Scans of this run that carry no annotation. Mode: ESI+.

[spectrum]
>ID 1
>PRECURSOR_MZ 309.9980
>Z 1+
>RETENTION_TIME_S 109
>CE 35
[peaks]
282.011/999  246.062/542  267.938/462  244.062/276  203.947/190  245.207/91
247.056/73  202.057/71  209.089/58  176.974/58

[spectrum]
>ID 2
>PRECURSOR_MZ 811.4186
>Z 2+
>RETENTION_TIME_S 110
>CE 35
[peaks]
736.612/999  680.547/288  679.804/260  737.497/190  788.141/171  1164.537/141
722.613/131  666.128/122  1165.567/90  1065.420/67

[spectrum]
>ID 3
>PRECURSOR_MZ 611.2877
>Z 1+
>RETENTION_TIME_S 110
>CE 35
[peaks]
449.229/999  398.246/879  448.170/493  397.223/412  450.293/297  578.281/249
195.062/182  399.358/177  579.369/130  437.186/125

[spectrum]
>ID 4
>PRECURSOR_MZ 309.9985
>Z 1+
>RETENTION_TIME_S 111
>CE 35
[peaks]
282.114/999  246.082/639  267.999/519  244.038/320  203.973/205  202.012/108
245.193/81  247.191/71  208.125/68  209.165/56

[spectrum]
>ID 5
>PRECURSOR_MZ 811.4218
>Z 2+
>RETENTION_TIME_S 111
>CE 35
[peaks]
736.347/999  737.092/978  680.691/626  679.786/558  1164.562/305  722.671/235
788.545/226  666.095/218  787.929/189  1165.555/177

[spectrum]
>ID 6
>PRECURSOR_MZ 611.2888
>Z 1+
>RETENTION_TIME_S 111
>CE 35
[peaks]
449.238/999  398.290/924  448.228/436  397.309/357  578.190/301  450.232/264
399.243/172  437.192/125  195.143/106  579.319/106

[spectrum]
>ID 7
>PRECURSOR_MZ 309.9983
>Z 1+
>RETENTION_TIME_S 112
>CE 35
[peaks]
282.066/999  246.033/510  267.904/493  244.033/291  203.959/220  202.040/95
245.241/79  247.017/78  209.121/67  208.024/49

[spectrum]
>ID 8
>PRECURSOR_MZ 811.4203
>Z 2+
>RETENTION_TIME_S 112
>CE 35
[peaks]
736.585/999  680.110/500  737.475/219  1164.579/186  666.042/155  788.539/139
722.688/114  1165.574/90  787.849/88  681.100/84

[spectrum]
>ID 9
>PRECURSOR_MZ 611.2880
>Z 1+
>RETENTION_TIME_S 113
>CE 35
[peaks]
398.297/999  449.231/994  448.184/443  397.264/417  578.301/327  450.341/201
399.355/195  195.042/125  366.208/125  437.218/122

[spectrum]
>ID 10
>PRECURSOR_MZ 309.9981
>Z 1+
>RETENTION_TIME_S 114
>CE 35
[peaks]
282.008/999  246.044/545  268.001/456  244.055/265  204.068/171  201.999/81
245.191/80  247.006/67  176.959/64  209.059/41

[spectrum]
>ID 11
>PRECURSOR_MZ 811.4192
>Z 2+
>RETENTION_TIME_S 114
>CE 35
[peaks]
736.601/999  680.113/477  737.474/206  1164.532/175  722.605/141  787.968/131
1165.516/111  788.671/105  680.995/99  793.564/85

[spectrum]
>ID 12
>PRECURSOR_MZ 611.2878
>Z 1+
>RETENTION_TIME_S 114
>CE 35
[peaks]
449.203/999  398.298/883  448.197/450  397.277/396  578.247/269  450.178/171
399.287/131  437.201/130  195.048/127  366.291/102

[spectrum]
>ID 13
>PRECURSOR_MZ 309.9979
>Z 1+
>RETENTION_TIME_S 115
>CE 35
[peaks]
282.043/999  246.087/590  267.942/507  244.060/273  204.050/133  201.964/101
177.073/75  245.139/74  208.138/70  247.128/63

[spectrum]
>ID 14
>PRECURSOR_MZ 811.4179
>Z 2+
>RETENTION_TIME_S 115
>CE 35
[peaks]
736.585/999  679.895/275  680.536/236  788.148/190  1164.508/165  737.539/132
1165.538/98  723.132/80  665.854/79  666.581/76

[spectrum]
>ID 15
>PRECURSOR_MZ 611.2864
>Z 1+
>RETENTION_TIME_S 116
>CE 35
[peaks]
449.273/999  398.286/849  448.208/455  397.281/364  450.262/258  399.360/248
578.273/238  437.286/135  195.050/127  366.253/119

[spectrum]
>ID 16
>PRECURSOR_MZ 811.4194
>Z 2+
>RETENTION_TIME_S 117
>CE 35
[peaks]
736.640/999  680.356/496  788.181/175  737.554/153  1164.547/151  722.644/101
1165.544/84  666.550/74  793.219/64  665.738/64

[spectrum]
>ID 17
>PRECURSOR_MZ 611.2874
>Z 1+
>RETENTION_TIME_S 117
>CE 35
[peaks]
398.281/999  449.231/953  448.248/479  397.292/442  578.248/296  450.291/230
399.264/214  369.210/133  437.209/130  366.291/121

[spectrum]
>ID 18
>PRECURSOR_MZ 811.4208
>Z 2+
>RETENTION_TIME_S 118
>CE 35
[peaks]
737.055/999  736.288/987  679.887/568  680.531/412  1164.502/278  788.155/271
722.635/240  666.050/229  1165.586/185  793.263/153

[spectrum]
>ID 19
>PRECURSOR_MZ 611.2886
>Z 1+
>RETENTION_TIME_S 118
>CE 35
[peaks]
449.221/999  398.278/936  448.222/433  397.286/413  578.264/331  450.260/209
399.261/169  366.202/134  195.048/134  437.159/132

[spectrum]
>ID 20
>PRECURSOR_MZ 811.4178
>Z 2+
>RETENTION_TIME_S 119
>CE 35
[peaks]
736.628/999  680.068/436  1164.539/179  737.591/157  787.923/130  722.646/126
1165.509/115  788.593/112  666.168/109  681.077/106

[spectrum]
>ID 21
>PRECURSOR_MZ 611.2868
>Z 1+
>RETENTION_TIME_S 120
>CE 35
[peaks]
449.216/999  398.263/821  397.273/409  448.217/341  578.238/231  450.213/204
399.242/198  437.228/110  195.072/107  366.254/85

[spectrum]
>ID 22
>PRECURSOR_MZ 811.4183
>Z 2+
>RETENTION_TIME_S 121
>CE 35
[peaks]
736.597/999  680.085/480  788.155/211  737.475/198  666.072/142  1164.540/138
722.696/137  1165.552/117  680.983/111  793.243/98

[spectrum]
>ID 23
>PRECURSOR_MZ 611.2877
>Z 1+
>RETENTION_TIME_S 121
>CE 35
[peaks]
449.212/999  398.259/901  448.216/428  397.262/405  578.281/283  450.174/211
399.352/171  437.230/145  195.092/119  366.257/108

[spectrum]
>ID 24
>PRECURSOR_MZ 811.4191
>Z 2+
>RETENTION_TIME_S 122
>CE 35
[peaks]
736.582/999  680.573/329  679.823/260  737.473/187  1164.487/172  1165.550/113
788.579/107  787.841/104  666.031/101  793.220/83

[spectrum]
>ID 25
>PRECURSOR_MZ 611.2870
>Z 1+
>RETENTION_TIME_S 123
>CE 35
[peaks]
449.223/999  398.255/867  448.268/514  397.257/481  578.210/326  450.196/271
399.213/187  195.112/139  437.111/135  366.200/113

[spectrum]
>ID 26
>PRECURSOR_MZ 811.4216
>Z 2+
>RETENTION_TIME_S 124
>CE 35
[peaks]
736.546/999  679.874/287  680.556/254  788.145/215  737.469/190  1164.529/167
722.664/130  666.013/126  1165.543/90  793.212/70

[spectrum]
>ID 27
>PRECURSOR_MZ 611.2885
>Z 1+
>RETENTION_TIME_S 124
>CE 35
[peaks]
398.231/999  449.223/985  448.170/445  397.245/419  578.232/299  450.208/231
399.184/190  195.087/123  437.149/121  366.233/116

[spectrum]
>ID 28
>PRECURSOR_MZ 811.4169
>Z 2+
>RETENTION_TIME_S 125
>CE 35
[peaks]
737.052/999  736.331/824  680.523/476  679.787/424  788.115/269  1164.543/265
666.012/221  722.684/165  801.671/148  1221.511/138

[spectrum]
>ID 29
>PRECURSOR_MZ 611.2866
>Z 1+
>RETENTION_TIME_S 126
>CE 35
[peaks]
449.214/999  398.207/817  448.201/452  397.220/401  578.253/304  450.195/255
399.264/187  437.190/130  195.007/124  366.252/110

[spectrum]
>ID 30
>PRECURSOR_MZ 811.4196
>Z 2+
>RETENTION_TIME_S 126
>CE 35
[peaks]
736.631/999  680.650/299  679.853/280  788.132/193  737.484/179  1164.606/176
666.113/124  1165.626/97  723.085/83  722.368/78

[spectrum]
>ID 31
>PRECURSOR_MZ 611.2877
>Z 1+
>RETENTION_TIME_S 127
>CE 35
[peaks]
449.224/999  398.232/944  448.162/454  397.221/436  578.237/277  450.277/225
399.236/171  437.106/158  195.093/129  366.267/122

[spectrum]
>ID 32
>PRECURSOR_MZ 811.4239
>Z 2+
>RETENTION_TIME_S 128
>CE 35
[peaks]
736.584/999  680.102/531  737.472/175  1164.536/153  666.085/119  787.858/105
1165.523/105  788.568/104  793.164/81  1221.573/79

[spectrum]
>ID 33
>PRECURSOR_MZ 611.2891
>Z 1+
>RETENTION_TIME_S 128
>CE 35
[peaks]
449.214/999  398.264/846  448.187/424  397.259/362  578.300/245  450.209/235
399.353/148  437.184/131  195.146/115  366.238/109

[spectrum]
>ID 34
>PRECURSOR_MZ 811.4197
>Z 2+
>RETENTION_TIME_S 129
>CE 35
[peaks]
736.622/999  680.073/503  788.141/209  737.473/200  1164.544/187  666.088/146
722.623/121  1165.545/108  681.056/96  793.304/91

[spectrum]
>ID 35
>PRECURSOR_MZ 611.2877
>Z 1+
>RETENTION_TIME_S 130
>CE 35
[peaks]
449.255/999  398.233/858  448.204/357  397.195/343  578.302/245  450.344/168
399.278/134  195.231/133  437.186/123  366.280/117

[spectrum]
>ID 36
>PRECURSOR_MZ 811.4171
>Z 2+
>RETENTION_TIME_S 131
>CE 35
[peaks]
736.594/999  680.120/506  788.154/231  737.484/191  1164.548/172  666.075/142
1165.539/101  793.227/86  681.080/84  723.090/79

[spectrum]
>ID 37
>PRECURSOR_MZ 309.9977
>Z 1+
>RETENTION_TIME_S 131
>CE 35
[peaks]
281.985/999  246.038/575  267.918/524  244.115/298  203.986/195  247.033/125
209.104/97  202.091/76  245.263/66  176.975/49

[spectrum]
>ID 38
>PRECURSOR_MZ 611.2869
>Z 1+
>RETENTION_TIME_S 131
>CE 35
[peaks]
449.215/999  398.298/818  448.238/422  397.292/379  578.227/287  450.272/204
399.320/151  437.212/142  195.082/124  366.292/109

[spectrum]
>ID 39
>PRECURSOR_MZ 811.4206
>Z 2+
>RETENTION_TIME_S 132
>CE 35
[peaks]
736.580/999  680.081/435  1164.527/179  737.474/176  788.573/123  666.069/105
722.703/101  1165.521/88  681.023/82  787.832/76

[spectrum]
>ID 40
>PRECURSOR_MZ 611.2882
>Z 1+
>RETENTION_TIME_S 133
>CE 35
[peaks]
449.228/999  398.239/945  448.190/480  397.228/407  578.301/292  450.190/206
399.201/148  195.071/140  437.146/129  366.206/122

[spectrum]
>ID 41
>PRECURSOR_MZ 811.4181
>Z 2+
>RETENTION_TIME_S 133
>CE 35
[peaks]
736.607/999  680.093/440  788.095/184  1164.502/155  737.569/133  666.059/116
1165.549/112  680.999/90  723.115/70  1065.483/63

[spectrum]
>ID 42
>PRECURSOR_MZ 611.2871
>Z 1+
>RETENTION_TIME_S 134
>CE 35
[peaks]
449.194/999  398.200/891  448.207/469  397.213/380  399.180/334  450.240/292
578.260/275  195.144/186  366.239/167  579.373/155

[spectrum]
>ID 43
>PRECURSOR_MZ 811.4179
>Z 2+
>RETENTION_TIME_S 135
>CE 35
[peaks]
736.582/999  680.046/457  1164.523/220  737.479/203  788.066/188  722.606/126
681.054/105  1165.555/92  666.609/70  1065.412/69

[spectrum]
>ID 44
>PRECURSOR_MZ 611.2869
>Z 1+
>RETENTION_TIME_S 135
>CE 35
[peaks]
449.223/999  398.239/877  448.202/414  397.241/395  578.199/295  450.262/240
399.226/190  195.114/129  437.200/126  366.305/98

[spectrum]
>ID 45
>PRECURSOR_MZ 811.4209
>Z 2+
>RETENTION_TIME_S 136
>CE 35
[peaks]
736.598/999  680.549/313  679.804/270  737.501/195  1164.562/175  722.609/135
1165.556/109  788.579/106  793.215/87  787.834/86

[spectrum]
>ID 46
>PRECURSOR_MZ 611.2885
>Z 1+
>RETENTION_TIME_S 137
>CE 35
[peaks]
449.240/999  398.322/940  448.241/463  397.301/400  578.282/315  450.255/183
399.326/148  437.214/131  195.032/130  366.255/105

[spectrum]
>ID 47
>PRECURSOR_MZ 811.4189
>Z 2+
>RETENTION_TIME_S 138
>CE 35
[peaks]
736.609/999  679.789/285  680.413/245  737.468/200  1164.516/141  788.619/127
666.122/127  1165.564/116  787.865/110  722.565/108

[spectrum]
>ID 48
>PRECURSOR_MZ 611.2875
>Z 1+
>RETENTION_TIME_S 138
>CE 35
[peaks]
449.225/999  398.286/949  448.215/414  397.284/395  578.191/290  450.238/210
399.343/186  437.156/137  436.278/117  195.131/112

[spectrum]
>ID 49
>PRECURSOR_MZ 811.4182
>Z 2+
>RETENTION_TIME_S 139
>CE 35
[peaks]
736.618/999  680.107/468  788.139/162  1164.562/153  737.657/149  722.694/122
666.125/103  1165.550/92  793.236/76  681.021/70

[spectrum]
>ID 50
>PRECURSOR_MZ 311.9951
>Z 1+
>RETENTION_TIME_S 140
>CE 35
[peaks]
284.003/999  246.063/564  269.826/550  248.060/293  283.201/243  247.116/186
203.978/186  206.029/85  245.244/83  210.106/69

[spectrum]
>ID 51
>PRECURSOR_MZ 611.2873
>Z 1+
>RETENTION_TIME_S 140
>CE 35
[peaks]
449.227/999  398.245/878  448.168/382  397.221/380  578.230/266  450.308/205
399.283/146  195.062/136  437.159/129  366.278/124

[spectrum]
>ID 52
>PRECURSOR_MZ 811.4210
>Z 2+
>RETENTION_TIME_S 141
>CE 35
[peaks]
736.630/999  680.136/518  737.544/191  1164.594/183  722.651/135  788.586/118
787.855/97  1165.546/95  665.837/89  681.063/83

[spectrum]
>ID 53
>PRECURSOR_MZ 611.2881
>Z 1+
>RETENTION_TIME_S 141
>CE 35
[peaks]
449.224/999  398.278/904  448.238/430  397.278/409  578.285/326  450.172/245
399.262/172  437.269/139  195.042/127  366.222/116

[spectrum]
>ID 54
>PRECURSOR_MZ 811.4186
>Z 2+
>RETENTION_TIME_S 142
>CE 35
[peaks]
736.567/999  680.098/469  788.090/190  737.488/181  1164.506/160  666.073/116
722.724/115  1165.483/99  680.972/94  793.107/79

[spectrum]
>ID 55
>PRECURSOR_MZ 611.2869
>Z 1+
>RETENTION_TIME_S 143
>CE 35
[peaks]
449.190/999  398.231/880  448.155/405  397.251/390  578.221/273  450.232/221
399.291/179  437.178/125  195.048/124  366.237/109

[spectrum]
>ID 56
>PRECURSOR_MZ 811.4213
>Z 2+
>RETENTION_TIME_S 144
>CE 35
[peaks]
736.386/999  737.065/882  680.083/759  788.114/317  1164.561/232  722.621/208
1165.498/176  681.019/148  793.283/133  1065.586/132

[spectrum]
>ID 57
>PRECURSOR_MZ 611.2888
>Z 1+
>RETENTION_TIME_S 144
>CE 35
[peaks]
449.213/999  398.194/919  448.189/422  397.209/383  450.230/263  578.294/256
399.225/215  366.251/124  195.214/122  437.236/113

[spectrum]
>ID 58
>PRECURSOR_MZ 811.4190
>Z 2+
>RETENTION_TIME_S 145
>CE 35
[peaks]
736.592/999  680.547/301  679.802/280  737.481/187  1164.492/168  666.026/113
1165.516/108  788.585/105  723.051/91  787.889/88

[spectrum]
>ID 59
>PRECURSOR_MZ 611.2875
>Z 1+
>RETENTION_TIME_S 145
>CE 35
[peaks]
449.229/999  398.280/903  397.351/430  448.208/418  578.256/312  450.289/247
399.373/177  195.016/124  437.195/124  366.246/92

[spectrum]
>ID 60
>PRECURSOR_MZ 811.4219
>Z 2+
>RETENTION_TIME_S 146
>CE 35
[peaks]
736.622/999  680.098/460  737.594/184  1164.558/147  787.866/126  681.025/114
788.693/112  1165.527/111  1065.477/82  793.284/76

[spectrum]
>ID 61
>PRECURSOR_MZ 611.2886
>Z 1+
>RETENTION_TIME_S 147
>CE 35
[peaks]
449.186/999  398.264/983  448.192/423  397.246/417  578.267/336  450.296/220
399.270/195  437.136/149  195.115/142  366.224/118

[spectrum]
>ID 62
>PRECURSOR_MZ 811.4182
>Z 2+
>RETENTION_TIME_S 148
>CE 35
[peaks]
736.652/999  680.132/482  737.576/177  1164.553/160  788.617/140  722.647/134
666.123/117  787.896/108  1165.551/98  681.128/83

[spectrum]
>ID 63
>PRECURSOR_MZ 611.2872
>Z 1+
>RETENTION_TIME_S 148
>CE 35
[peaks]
449.241/999  398.244/918  448.205/435  397.229/373  578.295/317  450.300/193
399.246/161  437.157/154  195.093/123  369.204/114

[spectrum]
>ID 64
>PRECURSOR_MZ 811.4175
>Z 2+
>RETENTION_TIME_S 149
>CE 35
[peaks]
736.561/999  680.527/295  679.844/245  737.484/195  1164.543/165  788.102/164
722.737/141  665.888/92  1165.538/80  666.546/75

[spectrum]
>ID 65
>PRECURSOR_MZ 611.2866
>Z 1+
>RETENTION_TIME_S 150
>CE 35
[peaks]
398.235/999  449.224/998  448.269/521  397.250/451  578.270/302  399.303/222
450.257/202  195.158/169  366.175/116  369.176/105

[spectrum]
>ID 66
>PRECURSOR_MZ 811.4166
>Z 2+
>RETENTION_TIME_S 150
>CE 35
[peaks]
736.613/999  680.137/481  1164.563/147  737.554/128  722.621/120  1165.555/97
788.617/93  787.875/82  681.101/78  1065.464/72

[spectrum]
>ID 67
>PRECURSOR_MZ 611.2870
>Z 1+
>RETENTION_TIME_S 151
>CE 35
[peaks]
449.282/999  398.270/856  448.210/396  397.314/354  578.301/244  450.281/231
399.249/165  579.357/120  195.078/116  366.180/107

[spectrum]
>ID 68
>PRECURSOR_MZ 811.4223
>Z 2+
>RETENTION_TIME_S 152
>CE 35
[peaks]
736.999/999  736.306/992  680.071/853  788.026/330  1164.516/288  722.596/245
1165.489/181  801.746/163  681.003/150  793.226/148

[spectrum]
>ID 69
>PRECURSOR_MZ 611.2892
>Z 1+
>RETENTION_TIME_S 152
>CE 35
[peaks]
449.188/999  398.290/971  448.217/452  397.260/430  578.199/290  450.194/175
399.270/145  195.094/119  437.206/114  366.287/110

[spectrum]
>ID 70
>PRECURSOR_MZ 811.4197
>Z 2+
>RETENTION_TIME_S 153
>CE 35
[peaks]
737.069/999  736.293/883  680.493/518  679.833/482  1164.594/235  722.676/204
666.022/199  788.626/190  1165.590/186  787.858/169

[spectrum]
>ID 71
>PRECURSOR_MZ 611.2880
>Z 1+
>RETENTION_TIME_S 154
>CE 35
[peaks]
449.213/999  398.284/817  397.376/429  448.197/419  450.325/287  578.246/261
399.330/222  195.071/110  366.205/106  437.217/100

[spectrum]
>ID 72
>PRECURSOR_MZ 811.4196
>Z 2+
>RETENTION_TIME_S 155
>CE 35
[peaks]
736.595/999  680.103/480  788.106/200  1164.588/159  737.546/143  666.043/111
1165.610/95  723.038/82  1065.588/80  681.138/73

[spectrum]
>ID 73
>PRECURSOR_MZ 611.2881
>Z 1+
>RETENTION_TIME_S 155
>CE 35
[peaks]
449.188/999  398.211/879  448.185/460  397.219/408  578.301/294  450.297/214
399.223/171  195.095/140  437.179/125  366.245/110

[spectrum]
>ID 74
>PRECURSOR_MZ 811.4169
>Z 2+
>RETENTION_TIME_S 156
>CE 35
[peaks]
736.595/999  680.465/286  679.829/257  788.121/239  737.520/202  1164.555/168
1165.563/97  723.086/89  665.814/80  1221.660/78

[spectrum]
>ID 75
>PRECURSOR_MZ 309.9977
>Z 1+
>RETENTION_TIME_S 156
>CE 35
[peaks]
281.986/999  246.057/617  267.897/499  244.063/296  204.087/171  202.021/94
247.119/69  245.098/67  209.150/57  208.153/55

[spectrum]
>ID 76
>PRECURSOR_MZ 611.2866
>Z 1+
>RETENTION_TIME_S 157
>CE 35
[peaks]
449.225/999  398.248/854  448.207/442  397.290/415  578.311/269  450.198/209
399.211/172  437.163/148  195.075/133  366.252/110

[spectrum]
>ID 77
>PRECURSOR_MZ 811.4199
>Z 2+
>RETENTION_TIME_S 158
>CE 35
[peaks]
736.574/999  680.099/590  737.533/238  1164.487/156  788.564/142  680.967/118
793.244/113  1165.549/104  787.843/100  722.646/93

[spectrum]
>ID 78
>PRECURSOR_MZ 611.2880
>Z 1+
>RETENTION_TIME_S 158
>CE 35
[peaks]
449.189/999  398.233/931  448.171/438  397.255/370  578.248/267  450.320/195
399.251/157  437.188/127  195.163/115  366.250/114

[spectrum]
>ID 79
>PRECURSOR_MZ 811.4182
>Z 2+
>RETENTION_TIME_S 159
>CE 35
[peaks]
736.633/999  680.093/431  788.136/165  1164.560/147  737.559/133  1165.539/102
722.732/93  665.850/73  681.012/72  793.245/70

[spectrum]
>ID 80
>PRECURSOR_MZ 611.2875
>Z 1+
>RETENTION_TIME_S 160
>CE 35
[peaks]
449.170/999  398.232/822  448.181/398  397.246/398  578.300/282  450.201/183
399.192/165  437.153/133  195.065/119  369.307/103

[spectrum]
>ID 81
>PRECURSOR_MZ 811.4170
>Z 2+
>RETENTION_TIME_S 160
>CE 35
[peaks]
736.586/999  679.886/298  680.543/265  737.462/203  788.132/200  1164.575/179
722.646/137  1165.556/102  666.627/85  793.163/82

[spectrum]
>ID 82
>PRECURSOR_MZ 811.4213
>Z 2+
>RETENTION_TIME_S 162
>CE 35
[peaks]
736.605/999  680.523/276  679.797/228  737.572/198  788.147/182  1164.517/170
722.667/140  666.103/116  1165.542/105  1221.587/77

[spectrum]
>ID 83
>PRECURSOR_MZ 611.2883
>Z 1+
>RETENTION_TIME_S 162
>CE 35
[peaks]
449.226/999  398.217/882  448.203/447  397.213/407  578.227/296  450.340/208
399.281/162  437.201/150  195.035/140  366.189/115

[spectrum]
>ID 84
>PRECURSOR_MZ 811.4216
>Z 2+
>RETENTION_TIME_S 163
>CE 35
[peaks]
736.991/999  736.302/906  680.130/750  681.129/228  788.081/226  1164.542/174
793.546/134  665.730/132  666.485/132  722.606/124

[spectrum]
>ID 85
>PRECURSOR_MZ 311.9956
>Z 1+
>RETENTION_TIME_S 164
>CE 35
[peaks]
283.999/999  246.065/558  269.974/462  248.072/282  203.938/195  247.096/179
283.000/175  205.964/94  245.188/65  269.114/58

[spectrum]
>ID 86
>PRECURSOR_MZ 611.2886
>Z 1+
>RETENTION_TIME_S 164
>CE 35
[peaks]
449.224/999  398.293/897  448.215/429  397.247/414  578.257/303  450.221/230
399.286/138  195.062/124  437.230/108  366.259/98

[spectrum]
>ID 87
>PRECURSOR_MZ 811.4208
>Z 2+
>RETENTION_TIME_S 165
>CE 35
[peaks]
736.607/999  680.095/412  788.156/183  737.422/174  1164.539/159  681.031/140
1165.575/135  665.844/114  722.690/112  1221.542/73

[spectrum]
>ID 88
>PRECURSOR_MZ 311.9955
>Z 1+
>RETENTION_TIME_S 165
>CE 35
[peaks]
283.929/999  246.032/553  270.020/474  248.149/261  203.974/187  247.059/95
205.976/76  176.965/53  211.046/50  210.109/43

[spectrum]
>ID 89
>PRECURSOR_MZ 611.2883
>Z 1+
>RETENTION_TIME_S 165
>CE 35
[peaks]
449.222/999  398.292/856  397.370/488  448.240/462  578.275/251  450.278/246
399.340/196  437.147/140  195.071/119  579.299/109

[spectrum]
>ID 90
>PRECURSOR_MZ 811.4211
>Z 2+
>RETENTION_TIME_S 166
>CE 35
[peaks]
736.622/999  680.061/449  737.449/207  1165.546/139  1164.522/125  680.966/107
666.552/100  788.628/99  793.173/79  723.043/76

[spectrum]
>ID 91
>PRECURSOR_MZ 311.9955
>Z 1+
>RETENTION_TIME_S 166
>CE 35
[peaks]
284.063/999  246.076/669  269.851/610  248.065/341  203.919/222  247.053/169
283.165/154  206.078/105  211.044/71  210.072/59

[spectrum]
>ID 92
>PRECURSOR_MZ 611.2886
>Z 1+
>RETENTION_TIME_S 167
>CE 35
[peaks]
449.224/999  398.235/897  448.203/411  397.240/349  578.246/265  450.212/230
399.315/148  437.155/145  195.096/120  366.214/107

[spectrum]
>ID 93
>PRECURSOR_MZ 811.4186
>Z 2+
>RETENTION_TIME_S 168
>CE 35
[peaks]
736.573/999  680.106/474  788.151/226  737.583/225  1164.540/180  722.663/131
681.008/110  1165.587/103  666.585/83  793.889/81

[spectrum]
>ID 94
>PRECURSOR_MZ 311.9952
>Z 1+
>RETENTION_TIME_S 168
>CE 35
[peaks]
284.037/999  246.075/576  269.858/522  248.004/307  203.997/177  283.182/163
247.041/158  205.994/92  177.051/62  211.188/59

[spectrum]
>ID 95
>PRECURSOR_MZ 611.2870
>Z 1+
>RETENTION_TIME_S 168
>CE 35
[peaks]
449.216/999  398.271/996  448.215/431  397.262/387  578.296/270  450.285/238
399.325/167  195.039/138  437.206/136  366.385/121

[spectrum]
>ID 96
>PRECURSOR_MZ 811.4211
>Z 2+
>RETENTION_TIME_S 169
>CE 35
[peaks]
736.608/999  680.516/280  679.799/279  1164.547/167  737.550/141  788.624/129
666.103/125  722.682/121  1165.539/98  787.852/84

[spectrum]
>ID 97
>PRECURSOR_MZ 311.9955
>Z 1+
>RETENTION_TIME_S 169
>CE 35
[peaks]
283.953/999  246.085/541  269.911/481  248.040/281  204.003/201  247.083/130
205.975/79  211.139/62  177.078/52  210.052/50

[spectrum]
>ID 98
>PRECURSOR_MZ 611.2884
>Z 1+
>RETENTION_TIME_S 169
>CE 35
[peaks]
449.227/999  398.257/959  448.260/476  397.254/429  578.251/321  450.203/219
399.234/177  437.178/148  195.105/133  366.283/115

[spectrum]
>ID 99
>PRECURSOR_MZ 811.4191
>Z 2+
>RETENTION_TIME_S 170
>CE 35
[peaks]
736.588/999  680.093/485  737.527/197  788.121/186  1164.549/161  722.585/145
1165.549/98  793.214/95  681.016/94  665.845/79

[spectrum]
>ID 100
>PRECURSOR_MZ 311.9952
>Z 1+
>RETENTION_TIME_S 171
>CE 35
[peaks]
284.021/999  246.027/606  269.990/490  248.090/265  203.958/194  247.063/153
283.219/147  205.997/86  211.175/73  177.097/57

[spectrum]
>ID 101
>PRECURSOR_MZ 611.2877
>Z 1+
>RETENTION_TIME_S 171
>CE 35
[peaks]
449.248/999  398.268/832  397.276/419  448.240/414  578.212/306  450.268/219
399.307/201  195.128/139  437.213/130  369.133/110

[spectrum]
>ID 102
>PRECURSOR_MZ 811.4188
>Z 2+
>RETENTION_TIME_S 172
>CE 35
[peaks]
736.568/999  680.053/538  737.478/199  1164.505/179  788.081/177  722.662/125
1165.548/123  666.059/101  1065.483/99  681.036/95

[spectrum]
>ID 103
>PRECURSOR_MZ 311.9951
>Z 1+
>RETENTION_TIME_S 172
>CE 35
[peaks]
284.014/999  246.084/644  269.878/625  248.050/334  204.057/221  247.099/149
283.058/117  206.118/94  177.024/70  211.164/56

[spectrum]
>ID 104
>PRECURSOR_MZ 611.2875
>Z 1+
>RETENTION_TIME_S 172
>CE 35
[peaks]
449.266/999  398.279/895  397.344/449  448.188/412  578.239/298  450.291/205
399.297/183  437.188/134  195.073/123  579.325/96

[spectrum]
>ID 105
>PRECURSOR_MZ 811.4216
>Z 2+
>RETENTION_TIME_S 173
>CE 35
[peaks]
736.411/999  737.038/866  680.132/715  788.182/301  1164.556/219  722.640/199
1165.553/143  666.466/117  789.199/116  1222.609/111

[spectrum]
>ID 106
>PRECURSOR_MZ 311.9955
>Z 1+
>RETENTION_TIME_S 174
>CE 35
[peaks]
284.032/999  245.991/625  269.936/499  248.041/310  283.171/190  247.109/174
204.016/172  206.049/105  211.213/75  210.103/54

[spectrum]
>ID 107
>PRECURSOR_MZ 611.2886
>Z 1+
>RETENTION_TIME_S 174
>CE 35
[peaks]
449.199/999  398.240/934  448.185/488  397.238/423  578.172/302  399.249/163
450.234/162  366.216/136  195.168/124  437.185/124

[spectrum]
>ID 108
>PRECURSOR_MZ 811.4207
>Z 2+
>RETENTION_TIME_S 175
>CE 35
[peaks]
736.580/999  680.115/515  737.508/209  788.127/197  1164.546/185  722.628/130
666.087/120  1165.577/98  681.060/81  793.168/79

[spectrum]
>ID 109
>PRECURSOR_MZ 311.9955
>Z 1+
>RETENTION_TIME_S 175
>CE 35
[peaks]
284.106/999  246.036/551  269.893/521  248.011/310  203.950/164  247.028/124
283.225/122  206.072/85  177.013/62  211.113/53

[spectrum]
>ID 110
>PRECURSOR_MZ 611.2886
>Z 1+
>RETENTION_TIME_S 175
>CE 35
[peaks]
449.204/999  398.231/901  448.189/381  397.236/356  578.215/317  450.200/193
399.214/177  195.171/119  369.218/113  437.187/108

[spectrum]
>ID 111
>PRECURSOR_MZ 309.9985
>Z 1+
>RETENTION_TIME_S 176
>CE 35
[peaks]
281.948/999  246.082/549  267.980/516  244.058/247  204.019/200  247.114/86
201.971/84  209.058/75  245.175/74  176.996/55

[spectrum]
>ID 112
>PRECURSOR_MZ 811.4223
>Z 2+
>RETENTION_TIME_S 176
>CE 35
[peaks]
736.596/999  680.094/429  737.485/188  788.076/169  1164.571/147  722.679/107
1165.527/106  793.529/92  681.008/90  1065.550/76

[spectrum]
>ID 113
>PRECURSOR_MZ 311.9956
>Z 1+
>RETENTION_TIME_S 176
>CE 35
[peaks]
284.029/999  246.066/574  269.906/518  248.065/292  204.056/188  247.104/149
283.215/134  205.987/81  211.199/66  177.014/58

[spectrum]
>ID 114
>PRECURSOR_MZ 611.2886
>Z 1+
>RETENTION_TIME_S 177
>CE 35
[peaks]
449.235/999  398.265/985  448.259/497  397.254/470  578.213/329  450.250/268
399.275/254  366.252/172  437.168/144  579.319/136

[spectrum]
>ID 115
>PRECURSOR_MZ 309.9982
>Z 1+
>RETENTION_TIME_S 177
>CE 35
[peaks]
281.975/999  246.084/606  267.884/561  244.036/328  204.004/225  245.178/97
247.081/88  201.952/85  281.281/75  209.078/73

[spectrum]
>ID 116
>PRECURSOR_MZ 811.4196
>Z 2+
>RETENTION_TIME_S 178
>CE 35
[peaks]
736.690/999  680.192/430  737.515/258  788.182/169  666.533/136  722.740/135
681.104/129  1165.638/117  1164.615/96  793.943/80

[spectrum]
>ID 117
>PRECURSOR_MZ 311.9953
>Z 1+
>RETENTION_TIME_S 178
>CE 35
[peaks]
284.024/999  246.051/596  269.867/465  248.014/309  203.981/204  246.998/123
205.896/120  248.998/65  177.060/60  211.112/46

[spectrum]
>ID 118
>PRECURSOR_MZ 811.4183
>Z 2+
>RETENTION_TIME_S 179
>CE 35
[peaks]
737.010/999  736.315/887  680.481/534  679.867/422  1164.525/275  666.065/264
788.617/197  722.690/187  787.896/165  1165.581/156

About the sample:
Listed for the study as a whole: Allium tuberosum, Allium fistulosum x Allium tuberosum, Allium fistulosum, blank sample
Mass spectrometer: LTQ-FT (Thermo Fisher Scientific)
Sample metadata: tissue: leaf; organism: Allium fistulosum; cultivar: Nissatonegi
Dataset: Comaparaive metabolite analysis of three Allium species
